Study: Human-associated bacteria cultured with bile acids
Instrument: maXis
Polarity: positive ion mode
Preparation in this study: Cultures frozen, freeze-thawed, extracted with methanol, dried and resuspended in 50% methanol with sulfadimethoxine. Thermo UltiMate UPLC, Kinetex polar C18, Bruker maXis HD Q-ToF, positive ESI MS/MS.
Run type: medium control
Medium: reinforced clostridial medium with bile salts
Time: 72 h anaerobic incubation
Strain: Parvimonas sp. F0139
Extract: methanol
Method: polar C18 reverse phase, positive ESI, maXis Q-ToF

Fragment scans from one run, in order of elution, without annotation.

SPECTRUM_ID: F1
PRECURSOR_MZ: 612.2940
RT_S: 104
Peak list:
127.0764: 92;
155.0707: 108;
171.0631: 194;
181.0507: 90;
184.0524: 115;
187.0960: 266;
211.0970: 97;
357.1727: 111;
358.1770: 195;
408.1821: 137;
416.2306: 102;
419.0517: 102;
426.1859: 90;
454.2244: 1000;
455.2295: 229;
522.2115: 97;
540.7277: 102;
612.2949: 116

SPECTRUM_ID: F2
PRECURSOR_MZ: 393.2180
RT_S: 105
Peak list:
84.0610: 211;
86.0388: 120;
86.0773: 386;
96.0244: 136;
128.0896: 119;
129.0881: 134;
164.0914: 215;
171.0607: 118;
186.0985: 142;
212.1168: 288;
214.0960: 141;
230.1281: 1000;
231.1289: 120;
309.1736: 511;
310.1775: 142;
311.1777: 139;
339.1843: 236;
357.1924: 312

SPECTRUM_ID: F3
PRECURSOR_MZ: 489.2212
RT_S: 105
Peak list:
84.0243: 619;
86.0770: 520;
129.0862: 659;
130.0346: 223;
130.0837: 205;
140.0556: 594;
185.0807: 269;
203.0896: 1000;
225.1095: 229;
227.0590: 291;
231.0873: 474;
242.1379: 207;
245.0701: 333;
245.1008: 777;
262.1326: 606;
329.1431: 251;
374.1190: 243;
416.2267: 285

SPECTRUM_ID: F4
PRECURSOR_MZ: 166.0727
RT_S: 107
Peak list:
77.0172: 147;
78.0142: 48;
79.0354: 187;
84.9423: 397;
91.0359: 175;
95.0290: 61;
102.9520: 47;
103.0363: 895;
104.0387: 44;
107.0309: 74;
119.0448: 44;
120.0402: 90;
120.0630: 1000;
121.0651: 227;
122.9568: 55;
125.9697: 44;
149.0563: 43

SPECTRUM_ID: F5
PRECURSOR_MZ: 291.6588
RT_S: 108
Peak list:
84.0250: 820;
84.0617: 559;
86.0777: 522;
110.0540: 616;
127.0695: 339;
129.0512: 264;
129.0866: 1000;
130.0884: 311;
141.0864: 201;
143.1026: 810;
155.0705: 313;
173.1165: 201;
215.1268: 622;
219.1230: 530;
240.1213: 397;
247.0779: 259;
254.1216: 198;
269.1119: 206

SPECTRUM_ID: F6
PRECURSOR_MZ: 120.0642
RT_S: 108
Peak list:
77.0184: 504;
78.9651: 526;
80.0314: 84;
81.9115: 64;
91.0359: 622;
95.0306: 181;
96.9773: 97;
102.0319: 77;
103.0362: 1000;
104.0427: 73;
105.0273: 113;
117.0419: 71;
118.0463: 93;
118.0679: 66

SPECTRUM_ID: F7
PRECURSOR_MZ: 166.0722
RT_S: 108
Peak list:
84.9396: 290;
91.0350: 50;
92.0315: 37;
93.0521: 36;
95.0290: 65;
103.0366: 569;
104.0399: 145;
115.9893: 47;
118.0514: 30;
119.0544: 75;
120.0637: 1000;
121.0646: 131;
126.0421: 31;
139.1086: 30

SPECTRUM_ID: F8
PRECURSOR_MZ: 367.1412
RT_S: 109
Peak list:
86.0401: 276;
86.0757: 171;
88.0183: 174;
110.0538: 367;
120.0636: 707;
129.0864: 300;
130.0453: 281;
144.0646: 445;
146.0463: 221;
156.0652: 260;
183.0783: 205;
188.0583: 1000;
223.1440: 176;
229.0869: 338;
258.1154: 271;
276.1095: 269;
332.1059: 271;
349.1346: 193

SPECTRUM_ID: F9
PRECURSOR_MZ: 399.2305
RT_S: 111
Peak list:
84.0620: 448;
112.0699: 261;
113.0576: 143;
115.0737: 248;
116.0553: 240;
127.0692: 230;
155.0688: 275;
158.0800: 327;
166.0725: 145;
175.1048: 659;
187.0977: 285;
197.1162: 804;
226.1176: 246;
269.1154: 182;
315.1233: 168;
363.1458: 170;
382.1978: 158;
399.2324: 1000

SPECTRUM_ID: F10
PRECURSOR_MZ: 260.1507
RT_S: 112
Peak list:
84.0599: 186;
86.0777: 1000;
95.0443: 86;
101.0533: 120;
110.0531: 204;
126.0767: 95;
129.0857: 141;
130.0544: 120;
132.0871: 579;
143.1028: 240;
147.0955: 112;
154.9139: 92;
166.0479: 136;
186.1240: 110;
187.1382: 87;
189.1097: 267;
193.0668: 95;
244.1559: 92

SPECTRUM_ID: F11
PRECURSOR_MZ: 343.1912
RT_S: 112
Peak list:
84.0259: 229;
84.0613: 545;
86.0770: 381;
110.0526: 343;
112.0700: 283;
120.0631: 214;
127.0686: 1000;
129.0848: 193;
130.0701: 125;
132.0674: 131;
143.1053: 163;
155.0674: 650;
173.0770: 339;
175.1069: 170;
183.1363: 233;
189.1085: 140;
230.1066: 128;
244.1546: 175

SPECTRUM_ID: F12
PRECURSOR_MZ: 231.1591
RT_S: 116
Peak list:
84.0246: 125;
86.0769: 1000;
87.0809: 40;
116.0536: 411;
183.1016: 45

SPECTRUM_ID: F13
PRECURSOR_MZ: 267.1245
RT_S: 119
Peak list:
84.0225: 46;
84.0593: 127;
91.0361: 51;
98.0420: 60;
103.0357: 62;
118.0477: 55;
120.0643: 1000;
121.0661: 139;
129.0850: 65;
144.0690: 75;
146.0438: 174;
148.1021: 47;
158.0826: 52;
166.0734: 211;
167.0750: 56;
176.0997: 48;
211.1337: 49;
221.1161: 66

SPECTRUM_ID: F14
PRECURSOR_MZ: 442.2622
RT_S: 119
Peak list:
84.0216: 49;
84.0616: 48;
86.0414: 42;
86.0763: 137;
110.0544: 57;
133.0449: 152;
147.0655: 36;
152.0719: 49;
184.0967: 57;
185.1502: 149;
188.0558: 60;
200.0633: 34;
213.0765: 105;
230.1022: 1000;
231.1068: 125;
245.1055: 67;
266.0700: 37;
440.2171: 37

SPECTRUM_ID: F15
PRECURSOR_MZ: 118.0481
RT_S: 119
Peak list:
77.0173: 81;
89.0182: 222;
90.0280: 293;
91.0350: 1000;
92.0375: 121;
96.9754: 46;
103.0363: 80;
115.0376: 145;
118.0484: 644

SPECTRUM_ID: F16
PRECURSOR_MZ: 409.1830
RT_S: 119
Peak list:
84.0611: 54;
136.0626: 31;
146.0451: 277;
159.0767: 41;
188.0585: 1000;
189.0605: 120;
205.0856: 164

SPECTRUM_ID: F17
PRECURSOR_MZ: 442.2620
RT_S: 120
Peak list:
84.0618: 120;
86.0769: 281;
102.0367: 57;
115.0685: 69;
129.0831: 62;
133.0454: 229;
185.1508: 206;
188.0581: 66;
213.0766: 238;
213.1425: 74;
214.0790: 51;
215.1302: 54;
226.1056: 55;
230.1028: 1000;
231.1069: 109;
245.1012: 55;
329.1761: 50;
358.1425: 82

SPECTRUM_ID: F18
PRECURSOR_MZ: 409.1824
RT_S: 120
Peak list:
129.0854: 40;
132.0647: 45;
144.0642: 53;
146.0445: 210;
188.0580: 1000;
189.0614: 182;
205.0883: 110;
206.0909: 36

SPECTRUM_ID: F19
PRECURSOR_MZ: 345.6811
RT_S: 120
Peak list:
86.0766: 463;
101.0530: 196;
102.0360: 401;
116.0527: 210;
118.0705: 163;
127.0698: 453;
129.0864: 197;
130.0695: 242;
132.0909: 144;
147.0975: 283;
155.0645: 356;
155.1058: 211;
157.0848: 670;
173.1147: 423;
183.0993: 467;
201.1116: 1000;
205.0858: 163;
262.1299: 194

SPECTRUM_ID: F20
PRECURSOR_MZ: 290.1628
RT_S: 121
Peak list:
84.0251: 236;
86.0397: 137;
86.0771: 623;
110.0515: 243;
118.0691: 116;
120.0651: 188;
128.0681: 107;
132.0848: 560;
136.0591: 126;
143.1019: 1000;
146.0555: 114;
157.0340: 129;
159.0636: 179;
192.0211: 107;
215.1243: 131;
218.0314: 117;
243.0304: 147;
256.1238: 101

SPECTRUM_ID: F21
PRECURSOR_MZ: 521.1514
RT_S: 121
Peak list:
84.0253: 160;
86.0412: 71;
100.0051: 89;
102.0366: 244;
129.0847: 140;
130.0341: 156;
136.0583: 103;
143.1009: 67;
146.0119: 1000;
147.0147: 69;
188.0560: 190;
199.0604: 83;
203.0955: 61;
213.0767: 100;
217.0529: 581;
241.0727: 367;
245.0471: 537;
259.0847: 65

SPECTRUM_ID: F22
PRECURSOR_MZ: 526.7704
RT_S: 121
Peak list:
84.0241: 116;
110.0521: 236;
127.0716: 107;
141.0839: 100;
187.0924: 91;
203.0909: 1000;
223.1444: 343;
240.1275: 117;
242.1356: 104;
251.1398: 132;
283.1265: 95;
341.2138: 150;
361.1893: 97;
372.6621: 91;
376.1824: 90;
424.7359: 94;
425.2110: 84;
472.2264: 83

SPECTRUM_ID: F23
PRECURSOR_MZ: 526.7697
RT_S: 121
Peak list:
110.0518: 183;
129.0845: 238;
143.0645: 149;
155.0640: 149;
167.0242: 118;
188.0569: 269;
203.0912: 1000;
204.0937: 184;
240.1197: 118;
251.1448: 190;
341.2230: 127;
342.1963: 127;
376.6791: 124;
377.2149: 125;
411.7188: 282;
412.2246: 184;
418.7591: 122;
425.7112: 173

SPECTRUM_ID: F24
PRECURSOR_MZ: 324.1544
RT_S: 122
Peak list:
84.0617: 192;
86.0402: 197;
116.0550: 236;
120.0656: 839;
130.0701: 144;
136.0603: 286;
176.1092: 171;
177.0883: 392;
186.1081: 173;
195.0725: 219;
207.1116: 161;
213.1130: 279;
229.1471: 245;
255.1473: 142;
272.1282: 1000;
285.1101: 149;
292.1557: 199;
317.0888: 137

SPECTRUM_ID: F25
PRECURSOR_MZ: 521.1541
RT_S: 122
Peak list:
84.0240: 82;
85.0081: 66;
86.0776: 66;
100.0052: 94;
102.0376: 62;
104.9796: 64;
130.0351: 216;
146.0122: 1000;
148.0076: 125;
155.0666: 59;
173.0806: 129;
188.0657: 58;
216.1241: 63;
217.0545: 251;
218.0501: 70;
242.0704: 62;
253.0722: 59;
259.0862: 96

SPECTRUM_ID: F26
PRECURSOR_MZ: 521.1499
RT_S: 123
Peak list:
84.0271: 120;
84.0612: 92;
86.0782: 151;
110.0543: 77;
131.0407: 96;
146.0122: 1000;
148.0452: 161;
188.0586: 89;
213.0813: 52;
217.0540: 270;
241.0680: 132;
244.1174: 167;
244.1505: 78;
245.0501: 125;
259.0834: 125;
421.2121: 58;
501.2451: 85;
514.7153: 49

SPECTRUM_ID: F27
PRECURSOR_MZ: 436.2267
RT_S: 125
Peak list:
84.0251: 122;
84.0595: 160;
110.0551: 517;
116.0514: 160;
129.0851: 182;
146.0438: 570;
147.0530: 152;
155.0423: 122;
188.0579: 1000;
189.0593: 274;
190.0634: 136;
195.0709: 112;
200.1283: 134;
205.0840: 304;
230.1073: 130;
240.1503: 114;
381.2048: 124;
401.1717: 124

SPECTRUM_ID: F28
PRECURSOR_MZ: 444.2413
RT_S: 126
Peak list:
86.0778: 304;
129.0872: 95;
130.0343: 243;
133.0442: 73;
147.0613: 545;
173.1151: 326;
174.1179: 86;
185.1494: 119;
188.0573: 84;
197.1153: 75;
198.1098: 94;
201.1131: 102;
213.0740: 250;
227.0933: 176;
230.1024: 874;
231.1085: 153;
244.1194: 1000;
245.1237: 265

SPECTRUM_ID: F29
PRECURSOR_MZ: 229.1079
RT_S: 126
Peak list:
84.0249: 640;
84.0591: 31;
85.0211: 52;
86.0770: 964;
86.9378: 36;
87.0796: 45;
110.0594: 38;
114.0376: 33;
116.0533: 1000;
117.0597: 66;
118.0688: 92;
132.0302: 40;
137.0907: 39;
138.0778: 122;
141.0866: 40;
155.1065: 55;
183.0991: 116;
196.0998: 35

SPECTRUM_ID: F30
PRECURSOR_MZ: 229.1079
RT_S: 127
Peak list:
81.0475: 45;
84.0245: 1000;
84.0612: 74;
85.0240: 35;
86.0769: 932;
87.0808: 44;
110.0533: 131;
116.0531: 873;
117.0552: 52;
118.0692: 158;
129.0855: 52;
136.9870: 33;
138.0772: 80;
141.0869: 60;
155.1028: 36;
156.0663: 43;
181.0849: 47;
183.1035: 79

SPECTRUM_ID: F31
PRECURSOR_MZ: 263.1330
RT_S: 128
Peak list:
84.0252: 66;
84.0595: 118;
86.0773: 1000;
110.0522: 69;
112.0230: 68;
120.0646: 105;
130.0475: 80;
130.0791: 93;
133.0174: 122;
146.0446: 70;
150.0429: 149;
151.0737: 63;
167.0673: 138;
168.0717: 74;
182.0109: 67;
185.1042: 53;
195.0643: 123;
244.1523: 91

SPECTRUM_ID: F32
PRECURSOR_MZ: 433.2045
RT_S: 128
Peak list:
86.0759: 78;
110.0515: 197;
119.0364: 45;
122.0410: 45;
129.0875: 90;
141.0533: 74;
146.0468: 215;
147.0573: 110;
159.0762: 56;
167.0701: 62;
171.0620: 64;
183.1006: 52;
188.0582: 1000;
189.0620: 122;
205.0924: 200;
285.0924: 50;
397.1888: 47;
415.1735: 49

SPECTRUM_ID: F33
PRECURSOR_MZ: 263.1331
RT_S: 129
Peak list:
84.0246: 96;
84.0597: 308;
86.0770: 1000;
87.0809: 80;
104.0334: 40;
110.0540: 89;
120.0632: 55;
129.0833: 94;
130.0898: 40;
147.0976: 107;
150.0458: 155;
155.0020: 43;
157.1197: 102;
167.0759: 89;
170.1249: 53;
185.0986: 46;
195.0665: 180;
236.0598: 59

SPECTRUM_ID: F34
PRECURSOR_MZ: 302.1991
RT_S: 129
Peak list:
84.0613: 174;
86.0416: 156;
86.0767: 1000;
98.0058: 116;
110.0537: 400;
112.0698: 232;
129.0849: 282;
132.0857: 162;
137.0621: 138;
143.1024: 136;
145.0814: 224;
147.0613: 142;
166.9925: 112;
189.1096: 138;
199.1676: 122;
213.1284: 126;
245.1173: 186;
255.1347: 116

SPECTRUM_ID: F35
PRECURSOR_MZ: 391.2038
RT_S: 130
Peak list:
81.0134: 177;
84.0257: 257;
86.0782: 175;
120.0651: 209;
150.0762: 193;
177.0871: 195;
182.1043: 245;
189.0737: 384;
196.1230: 245;
212.1155: 521;
216.1127: 509;
230.1277: 1000;
231.1627: 172;
263.1655: 189;
309.1718: 882;
339.1935: 167;
357.1964: 325;
358.1972: 192

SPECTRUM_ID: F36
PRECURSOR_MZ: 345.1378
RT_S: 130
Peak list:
84.0254: 282;
86.0765: 435;
91.0360: 231;
110.0538: 1000;
112.0580: 233;
112.0730: 252;
116.0517: 263;
119.0313: 205;
129.0845: 471;
130.0513: 212;
136.0591: 955;
143.1027: 200;
147.1001: 405;
155.0613: 240;
157.0824: 753;
165.0401: 200;
173.1132: 487;
284.1292: 254

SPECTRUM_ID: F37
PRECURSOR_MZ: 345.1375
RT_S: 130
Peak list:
86.0757: 306;
91.0342: 137;
110.0543: 281;
119.0332: 90;
129.0841: 151;
130.0488: 323;
130.0699: 301;
136.0593: 1000;
147.0959: 173;
153.0550: 221;
155.0673: 231;
155.1013: 118;
157.0789: 325;
171.1014: 93;
205.0880: 150;
284.1329: 325;
340.1180: 111;
343.1849: 164

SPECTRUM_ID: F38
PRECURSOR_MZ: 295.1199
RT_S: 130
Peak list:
84.0240: 209;
84.0599: 133;
84.9383: 91;
87.0378: 138;
100.0040: 185;
102.0379: 143;
107.0316: 174;
110.0535: 204;
112.0645: 90;
120.0639: 1000;
121.0663: 178;
129.0866: 147;
146.0130: 452;
166.0727: 413;
182.1158: 141;
186.0785: 102;
231.1007: 170;
292.1426: 113

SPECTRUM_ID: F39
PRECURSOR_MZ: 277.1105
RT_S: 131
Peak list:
84.0253: 124;
84.0621: 305;
91.0344: 128;
100.0037: 840;
102.0004: 117;
110.0529: 205;
112.0047: 233;
120.0631: 1000;
129.0853: 169;
130.0173: 220;
130.0469: 148;
136.0597: 444;
143.0664: 141;
146.0119: 184;
147.0617: 106;
158.0145: 292;
166.0746: 109;
207.0427: 97

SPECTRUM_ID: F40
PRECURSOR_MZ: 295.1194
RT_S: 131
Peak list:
84.0239: 317;
84.0609: 151;
107.0309: 184;
110.0539: 283;
112.0704: 86;
120.0638: 1000;
129.0843: 83;
138.0567: 100;
146.0128: 100;
166.0730: 414;
171.0633: 104;
177.0906: 108;
203.0345: 83;
225.0117: 82;
227.0989: 106;
231.1013: 228;
255.0574: 146;
263.0802: 106

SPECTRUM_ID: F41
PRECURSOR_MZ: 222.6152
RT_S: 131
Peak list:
84.0261: 568;
86.0770: 331;
91.0238: 91;
98.9710: 130;
103.0368: 121;
115.0690: 246;
120.0623: 512;
129.0893: 192;
130.0343: 832;
133.0825: 91;
138.1132: 110;
142.9573: 104;
161.0918: 104;
166.1071: 125;
172.9903: 102;
173.1156: 1000;
176.1060: 110;
204.0598: 151

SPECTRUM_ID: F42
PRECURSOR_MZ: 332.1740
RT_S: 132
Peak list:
84.0244: 310;
84.0612: 644;
86.0760: 1000;
102.0396: 265;
110.0542: 203;
113.0547: 174;
116.0513: 192;
120.0715: 205;
128.0597: 196;
129.0868: 240;
130.0680: 176;
132.0857: 220;
155.0646: 403;
173.0787: 363;
175.1038: 265;
201.1096: 243;
215.1284: 216;
217.1069: 270

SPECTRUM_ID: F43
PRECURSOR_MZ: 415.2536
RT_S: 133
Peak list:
84.0639: 257;
86.0768: 1000;
129.0862: 324;
136.0586: 242;
153.0919: 159;
169.1191: 170;
171.0934: 203;
185.1544: 296;
187.0923: 157;
195.1005: 165;
197.1169: 229;
203.0898: 586;
207.0849: 211;
245.1046: 167;
252.1474: 162;
281.2034: 146;
311.1934: 154;
362.1088: 144

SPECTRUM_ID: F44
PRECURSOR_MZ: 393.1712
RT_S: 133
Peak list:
84.0634: 115;
86.0403: 213;
86.0772: 316;
116.0543: 164;
120.0630: 179;
128.0902: 111;
136.0610: 128;
150.0764: 161;
164.0920: 305;
168.0918: 107;
182.1060: 120;
189.0730: 517;
230.1291: 1000;
309.1736: 558;
310.1866: 117;
339.1816: 117;
355.1835: 178;
357.2066: 137

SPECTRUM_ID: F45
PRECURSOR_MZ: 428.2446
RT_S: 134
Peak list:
84.0611: 292;
86.0779: 129;
114.0517: 141;
129.0879: 187;
130.0311: 116;
141.0863: 206;
147.0604: 390;
155.0701: 190;
166.0720: 146;
216.1182: 108;
226.1058: 138;
227.0943: 268;
244.1188: 1000;
249.1090: 113;
264.0932: 124;
323.2076: 101;
345.1484: 155;
365.1646: 111

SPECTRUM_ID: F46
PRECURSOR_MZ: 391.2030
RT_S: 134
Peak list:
86.0413: 268;
86.0765: 234;
96.0252: 99;
120.0638: 97;
150.0742: 155;
156.0656: 94;
164.0928: 216;
189.0746: 149;
196.1230: 105;
212.1159: 298;
216.1080: 98;
230.1293: 1000;
231.1543: 89;
242.0937: 130;
307.1582: 294;
309.1768: 459;
355.1780: 227;
373.1909: 93

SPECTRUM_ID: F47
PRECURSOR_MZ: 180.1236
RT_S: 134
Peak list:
84.0617: 1000;
86.0800: 148;
93.0257: 81;
95.9561: 172;
97.9482: 155;
104.0001: 84;
113.9467: 107;
115.9620: 107;
122.0526: 81;
128.9689: 119;
131.9620: 189;
134.0794: 107;
135.0313: 81;
135.0714: 98;
135.9262: 81;
136.9775: 119;
165.0816: 86;
176.0051: 110

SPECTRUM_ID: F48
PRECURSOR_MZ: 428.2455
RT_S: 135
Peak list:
84.0611: 81;
86.0773: 256;
87.0358: 57;
96.0628: 60;
101.0526: 52;
102.0374: 60;
129.0834: 101;
130.0318: 190;
147.0609: 307;
148.0681: 52;
157.1195: 277;
166.0735: 60;
198.1079: 64;
200.1262: 86;
244.1190: 1000;
245.1222: 130;
268.1377: 57;
297.1411: 87

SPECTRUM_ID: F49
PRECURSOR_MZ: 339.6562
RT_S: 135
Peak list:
84.0610: 154;
86.0768: 247;
110.0542: 1000;
120.0639: 464;
147.0606: 316;
155.0773: 317;
177.0909: 214;
186.0735: 142;
227.0891: 245;
244.1209: 480;
248.1068: 160;
249.0904: 322;
266.1148: 750;
288.1032: 238;
305.1256: 308;
306.1171: 172;
323.1385: 797;
324.1405: 190

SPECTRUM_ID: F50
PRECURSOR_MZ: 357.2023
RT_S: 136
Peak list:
84.0244: 151;
84.0594: 468;
86.0424: 158;
86.0768: 736;
101.0555: 130;
110.0530: 489;
127.0677: 309;
129.0857: 539;
136.0609: 319;
155.0672: 1000;
167.0772: 222;
169.0823: 140;
178.0452: 132;
198.1085: 142;
203.1204: 153;
239.1048: 163;
257.1621: 160;
268.1600: 282

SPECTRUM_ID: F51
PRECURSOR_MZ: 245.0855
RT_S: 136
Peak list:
82.0307: 160;
84.0617: 792;
93.0255: 98;
112.0254: 81;
120.0613: 274;
129.0865: 229;
136.0619: 147;
141.0503: 769;
144.0649: 88;
158.0027: 83;
175.0373: 86;
188.0609: 100;
189.0961: 84;
197.0784: 1000;
198.0750: 190;
205.0444: 93;
223.1469: 90;
227.1000: 91

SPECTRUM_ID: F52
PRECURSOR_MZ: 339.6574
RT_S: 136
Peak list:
84.0605: 371;
86.0393: 250;
86.0776: 349;
110.0539: 707;
115.0698: 166;
120.0633: 1000;
129.0862: 363;
147.0606: 257;
155.0756: 206;
171.0632: 173;
175.1057: 264;
177.0897: 406;
227.0924: 174;
244.1173: 198;
266.1165: 344;
288.1028: 319;
305.1270: 309;
323.1378: 559

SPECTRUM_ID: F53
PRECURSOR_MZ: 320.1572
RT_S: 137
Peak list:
84.0610: 498;
86.0766: 576;
104.0332: 364;
110.0538: 326;
120.0620: 417;
129.0862: 285;
136.0600: 134;
144.0677: 192;
155.0679: 187;
156.0640: 123;
172.1030: 675;
173.1144: 145;
217.1250: 1000;
221.0846: 128;
242.1398: 129;
260.1530: 173;
268.1686: 150;
277.1335: 123

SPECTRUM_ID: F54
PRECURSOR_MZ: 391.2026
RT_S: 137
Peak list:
84.0602: 173;
86.0394: 106;
86.0763: 153;
102.0369: 116;
110.0521: 155;
116.0536: 161;
120.0643: 145;
164.0930: 200;
168.0883: 75;
212.1180: 102;
229.1429: 90;
230.1278: 1000;
231.1325: 106;
248.1394: 131;
307.1562: 343;
309.1741: 146;
355.1800: 279;
373.1889: 160

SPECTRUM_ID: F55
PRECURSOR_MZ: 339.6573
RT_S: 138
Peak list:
84.0611: 80;
86.0408: 268;
86.0767: 165;
110.0527: 221;
120.0638: 1000;
121.0681: 87;
129.0852: 147;
130.0351: 126;
143.0644: 97;
171.0642: 156;
175.1051: 244;
177.0895: 480;
227.0942: 84;
266.1163: 204;
300.1089: 82;
305.1309: 106;
323.1359: 102;
326.1419: 114

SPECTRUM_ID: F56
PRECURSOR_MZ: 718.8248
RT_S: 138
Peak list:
86.0399: 74;
127.0710: 69;
129.0504: 68;
155.0685: 84;
171.0629: 96;
203.0962: 60;
244.1215: 173;
245.1258: 64;
414.1962: 122;
415.1462: 60;
511.2401: 104;
646.2769: 77;
654.7953: 1000;
655.3005: 525;
655.7972: 180;
681.3233: 171;
716.3596: 95;
718.8195: 343

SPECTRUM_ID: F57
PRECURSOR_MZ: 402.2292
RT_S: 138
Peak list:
84.0250: 138;
84.0606: 384;
86.0771: 637;
102.0383: 111;
110.0548: 226;
112.0673: 113;
120.0634: 151;
127.0689: 171;
129.0856: 691;
133.0446: 1000;
136.0596: 235;
143.1015: 184;
155.0678: 203;
156.0663: 114;
157.0819: 153;
171.0981: 425;
232.1210: 119;
235.1093: 126

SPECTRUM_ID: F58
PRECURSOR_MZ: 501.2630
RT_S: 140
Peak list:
84.0242: 103;
84.0610: 230;
86.0399: 301;
86.0768: 402;
110.0534: 162;
127.0702: 206;
129.0860: 326;
143.0656: 253;
143.1033: 150;
155.0666: 194;
171.0623: 1000;
171.0980: 146;
187.0951: 130;
226.1066: 111;
256.1538: 266;
284.1525: 212;
299.1270: 100;
373.2024: 225

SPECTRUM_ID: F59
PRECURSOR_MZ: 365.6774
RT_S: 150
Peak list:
84.0244: 355;
84.0611: 279;
86.0763: 660;
104.0353: 231;
110.0533: 396;
115.0674: 233;
120.0637: 754;
129.0852: 685;
136.0600: 454;
155.0692: 235;
167.0681: 1000;
183.1372: 238;
188.0567: 235;
217.1252: 390;
221.1134: 282;
226.1076: 278;
244.1568: 701;
245.1593: 271

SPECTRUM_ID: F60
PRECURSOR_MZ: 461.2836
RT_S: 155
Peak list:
84.0613: 85;
86.0773: 240;
110.0535: 1000;
111.0571: 80;
120.0634: 180;
138.0508: 121;
157.0839: 223;
178.1208: 383;
183.1362: 168;
205.0893: 144;
206.1136: 76;
211.1338: 78;
221.1165: 82;
223.1445: 698;
224.1490: 116;
229.1442: 478;
230.1487: 80;
251.1399: 400

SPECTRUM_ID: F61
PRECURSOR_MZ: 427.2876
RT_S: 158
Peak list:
86.0772: 215;
120.0634: 50;
169.1198: 70;
183.1378: 47;
185.1528: 167;
213.1486: 36;
215.1281: 1000;
216.1312: 135;
229.1438: 111

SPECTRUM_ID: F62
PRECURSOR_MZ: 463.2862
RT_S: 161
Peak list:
84.0246: 203;
84.0608: 137;
86.0763: 735;
102.0360: 130;
118.0687: 173;
120.0632: 142;
129.0854: 393;
157.0813: 256;
198.1116: 185;
215.1261: 197;
226.1081: 968;
229.1441: 1000;
230.1428: 154;
251.1386: 146;
263.1296: 203;
339.1984: 424;
340.1982: 143;
453.2792: 178

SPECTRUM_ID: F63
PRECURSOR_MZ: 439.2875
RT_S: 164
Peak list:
86.0770: 460;
98.0419: 111;
110.0540: 39;
116.0528: 231;
120.0613: 44;
183.1363: 1000;
184.1404: 102;
211.1328: 785;
212.1351: 165;
226.1089: 33;
229.1440: 333;
230.1462: 66;
324.2202: 59;
326.1992: 102;
327.2000: 42

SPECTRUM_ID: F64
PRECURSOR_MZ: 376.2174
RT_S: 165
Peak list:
84.0245: 44;
86.0769: 390;
87.0815: 44;
116.0560: 38;
120.0635: 500;
166.0728: 42;
183.1360: 286;
185.1516: 128;
217.1235: 102;
229.1434: 1000;
230.1489: 115;
245.1172: 59;
251.1412: 75;
263.1302: 55

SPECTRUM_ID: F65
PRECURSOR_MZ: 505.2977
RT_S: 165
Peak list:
86.0769: 169;
101.0530: 34;
136.0600: 378;
137.0629: 61;
169.1204: 53;
183.1360: 54;
198.1112: 33;
213.0757: 40;
226.1063: 129;
229.1438: 1000;
230.1023: 148;
230.1465: 147;
249.1507: 136;
250.1526: 34;
339.1978: 51;
468.2411: 41

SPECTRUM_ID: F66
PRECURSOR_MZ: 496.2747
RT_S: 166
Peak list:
86.0765: 150;
129.0861: 70;
136.0580: 78;
155.0651: 83;
169.1214: 91;
183.0628: 308;
183.1357: 1000;
184.1391: 158;
197.1162: 69;
211.1311: 114;
215.1265: 100;
231.1609: 85;
238.1092: 120;
266.1051: 796;
267.1114: 102;
328.2194: 55;
351.1953: 693;
352.1988: 127

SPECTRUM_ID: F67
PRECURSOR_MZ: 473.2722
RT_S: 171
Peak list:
84.0245: 33;
86.0767: 138;
120.0633: 157;
127.0690: 42;
129.0541: 31;
129.0855: 47;
166.0724: 48;
183.1345: 113;
201.1127: 40;
211.1316: 55;
217.1213: 442;
218.1257: 99;
229.1446: 1000;
230.1485: 113;
245.1180: 73;
263.1307: 51;
376.2173: 37

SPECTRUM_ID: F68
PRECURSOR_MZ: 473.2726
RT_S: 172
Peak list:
84.0596: 39;
86.0778: 107;
110.0548: 40;
120.0641: 241;
171.0771: 30;
183.1367: 88;
217.1233: 328;
218.1260: 86;
229.1443: 1000;
230.1477: 158;
245.1190: 67;
263.1281: 47;
376.2123: 35

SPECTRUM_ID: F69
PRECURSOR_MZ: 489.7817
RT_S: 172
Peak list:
86.0772: 221;
116.0523: 86;
120.0643: 129;
173.1140: 407;
198.1129: 63;
201.1079: 104;
226.1080: 431;
227.1144: 75;
229.1439: 1000;
230.1462: 90;
326.1989: 642;
327.2017: 152;
340.1554: 689;
341.1561: 112;
425.2423: 109;
437.2084: 82;
453.2401: 281;
454.2436: 73

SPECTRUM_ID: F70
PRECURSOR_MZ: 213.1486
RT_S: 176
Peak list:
81.0546: 65;
84.0608: 143;
84.9388: 77;
85.0190: 93;
86.0781: 231;
94.0493: 79;
100.0586: 148;
114.0244: 87;
114.0743: 179;
115.0792: 66;
138.1125: 67;
140.1272: 1000;
141.1327: 113;
168.1268: 291;
185.1521: 104;
187.1093: 76;
211.1298: 171;
213.1495: 118

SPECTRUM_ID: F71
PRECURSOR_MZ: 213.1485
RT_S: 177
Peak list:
81.0517: 107;
84.0608: 198;
84.9416: 99;
86.0770: 410;
98.0460: 122;
98.0764: 99;
100.0572: 159;
112.0599: 79;
113.0173: 109;
114.0745: 495;
126.0760: 117;
135.9958: 88;
140.1285: 1000;
153.0517: 75;
168.1241: 251;
170.0824: 86;
186.1591: 81;
213.1478: 86

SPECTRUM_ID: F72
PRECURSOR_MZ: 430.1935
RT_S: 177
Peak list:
84.0237: 99;
86.0768: 100;
120.0655: 163;
199.1697: 151;
215.1264: 151;
261.1159: 154;
287.1513: 207;
310.1562: 381;
316.1345: 182;
330.1327: 132;
357.6559: 89;
371.6563: 90;
380.6579: 1000;
381.1571: 578;
381.6562: 116;
407.6897: 84;
423.1843: 99;
430.1946: 547

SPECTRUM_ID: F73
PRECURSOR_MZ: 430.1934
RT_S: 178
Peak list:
120.0640: 93;
199.1675: 128;
270.1255: 80;
287.1488: 218;
296.1537: 125;
310.1520: 542;
317.1341: 116;
330.1276: 151;
362.6586: 86;
371.6506: 184;
372.1543: 92;
380.1658: 91;
380.6585: 1000;
381.1595: 601;
381.6548: 132;
407.1837: 115;
428.2246: 86;
430.1935: 443

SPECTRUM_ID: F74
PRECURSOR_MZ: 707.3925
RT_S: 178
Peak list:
86.0767: 1000;
110.0538: 356;
116.0538: 584;
120.0639: 678;
129.0869: 524;
143.0686: 320;
186.1096: 782;
211.1298: 427;
214.1076: 467;
229.1456: 349;
244.1210: 349;
284.1173: 409;
326.1994: 414;
397.2028: 317;
486.7619: 359;
543.2980: 368;
600.8357: 853;
601.3472: 559
